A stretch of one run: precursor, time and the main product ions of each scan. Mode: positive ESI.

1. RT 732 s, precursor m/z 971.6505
835.6685 999
836.6761 576
226.9500 194
837.6740 191
430.9156 190
776.5908 166
777.5994 119
498.8971 105
362.9185 98
836.5784 95

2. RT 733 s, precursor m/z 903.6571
226.9518 999
835.6671 972
776.5972 853
652.6005 727
362.9247 594
836.6755 498
430.9087 380
777.6042 374
653.6096 319
837.6862 152

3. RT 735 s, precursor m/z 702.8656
226.9510 999
158.9648 194
362.9241 117
184.0757 67
430.9158 53
294.9404 36
227.9561 31

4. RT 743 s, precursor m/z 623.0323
540.0074 999
623.0352 948
477.9846 397
558.0142 370
393.9716 270
455.9797 241
475.9922 220
331.9521 218
541.0099 145
413.9721 118

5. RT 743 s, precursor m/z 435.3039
184.0718 999
264.2704 421
256.0042 287
274.0135 238
214.9423 87
220.9402 80
265.2749 80
273.0200 69
181.0558 63
184.0267 62

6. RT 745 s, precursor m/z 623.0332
540.0077 999
623.0330 903
477.9883 464
558.0157 285
393.9672 267
475.9948 245
455.9891 196
413.9739 175
331.9501 154
541.0030 149

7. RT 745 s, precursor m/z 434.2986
184.0704 999
264.2680 372
256.0035 211
274.0094 186
265.2734 158
266.2874 78
184.0352 64
220.9317 62
264.2028 58
261.1501 56

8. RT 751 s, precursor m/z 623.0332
540.0065 999
623.0294 843
477.9919 413
558.0189 315
393.9717 286
475.9959 223
455.9901 219
331.9528 156
541.0066 150
413.9748 142

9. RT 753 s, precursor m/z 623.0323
540.0053 999
623.0330 865
477.9887 410
558.0172 376
393.9684 253
475.9921 229
455.9894 210
413.9757 198
415.9735 171
331.9513 109

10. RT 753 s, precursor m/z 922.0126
922.0067 999
301.1413 216
565.9355 71
226.9085 65
286.8739 61
773.3858 54
644.0142 53
544.9845 49

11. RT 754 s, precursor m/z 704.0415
644.0062 999
184.0704 172
643.9005 157
645.0152 116
226.8866 104
266.9093 87
282.8878 79
250.9355 69
296.9110 65
150.9238 63

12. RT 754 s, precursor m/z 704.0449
644.0095 999
184.0734 395
644.9931 76
643.8953 63
685.9655 61
508.9751 56
644.9421 55
602.0052 53
101.9942 49

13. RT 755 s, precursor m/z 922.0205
922.0125 999
301.1458 249
551.3857 62
288.8704 59
406.7562 58
622.0490 52
404.0588 50
193.0276 50
802.8604 50

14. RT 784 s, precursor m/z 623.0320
540.0065 999
623.0311 914
477.9894 431
558.0160 338
393.9689 241
455.9859 218
475.9941 215
415.9698 158
413.9763 152
331.9539 146

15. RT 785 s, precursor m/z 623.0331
540.0052 999
623.0331 965
477.9898 364
558.0167 362
455.9858 252
393.9709 215
475.9945 211
415.9709 144
541.0105 130
413.9760 128

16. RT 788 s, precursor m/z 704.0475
644.0085 999
645.0120 159
644.9871 123
602.0104 113
643.9073 61
106.0289 58
418.9255 51

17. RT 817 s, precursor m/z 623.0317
540.0068 999
623.0321 837
477.9889 359
558.0165 324
393.9717 230
455.9873 223
475.9924 212
415.9717 169
413.9751 166
541.0073 106

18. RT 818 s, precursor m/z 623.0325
540.0057 999
623.0314 796
477.9894 372
558.0154 314
393.9688 246
475.9924 217
455.9875 171
415.9705 159
413.9761 158
541.0059 120

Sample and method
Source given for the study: animalia
Instrument: maXis
Preparation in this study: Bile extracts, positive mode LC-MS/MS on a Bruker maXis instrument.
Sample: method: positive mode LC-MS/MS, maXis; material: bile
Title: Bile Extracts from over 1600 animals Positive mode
